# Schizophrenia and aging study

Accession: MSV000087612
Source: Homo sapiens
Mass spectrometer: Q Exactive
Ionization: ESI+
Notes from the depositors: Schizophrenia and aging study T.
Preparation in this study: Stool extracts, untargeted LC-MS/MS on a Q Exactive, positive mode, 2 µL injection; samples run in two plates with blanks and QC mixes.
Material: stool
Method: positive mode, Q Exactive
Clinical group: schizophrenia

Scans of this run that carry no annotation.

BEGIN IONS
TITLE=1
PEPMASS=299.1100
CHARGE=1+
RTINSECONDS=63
78.9481 4
89.0597 7
100.0758 12
136.0622 9
168.9499 4
299.1099 100
END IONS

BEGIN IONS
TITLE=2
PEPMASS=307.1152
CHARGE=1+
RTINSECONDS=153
59.0496 4
81.0700 4
86.0963 6
90.9765 11
123.0807 5
126.1279 9
130.1228 8
132.9621 4
202.1078 8
207.1543 12
307.1151 100
END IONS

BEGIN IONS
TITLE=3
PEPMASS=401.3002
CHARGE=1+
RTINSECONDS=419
62.9820 15
83.0857 9
95.0855 7
97.0649 11
113.0107 6
123.0419 7
123.0807 14
137.0577 10
144.1019 8
169.0854 7
293.9434 7
343.8139 7
356.2551 7
401.3004 100
END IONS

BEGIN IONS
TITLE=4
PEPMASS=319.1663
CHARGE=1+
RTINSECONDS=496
90.9765 6
182.8948 5
184.8892 100
184.9796 2
252.8763 10
319.1664 64
END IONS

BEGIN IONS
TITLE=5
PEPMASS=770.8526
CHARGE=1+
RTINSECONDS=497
55.9562 6
90.9766 51
91.8882 11
98.9870 9
158.9640 70
175.1703 8
222.7705 7
224.7983 8
226.9514 100
300.1075 7
395.3505 8
481.2833 8
END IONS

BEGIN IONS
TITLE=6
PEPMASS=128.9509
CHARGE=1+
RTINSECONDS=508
77.9989 16
86.0064 7
87.0040 100
88.9526 5
96.0093 8
111.9684 4
112.9668 3
113.9638 59
END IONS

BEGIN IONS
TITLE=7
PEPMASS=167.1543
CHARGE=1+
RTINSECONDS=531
84.9597 100
102.9702 16
120.9809 4
125.9865 4
128.0195 3
143.9969 5
146.0299 4
167.1543 17
END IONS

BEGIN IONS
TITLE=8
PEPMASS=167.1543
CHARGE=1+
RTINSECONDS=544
84.9597 100
102.9702 16
109.0648 2
120.9810 5
125.9864 4
128.0194 4
143.9969 4
146.0298 4
167.1542 16
END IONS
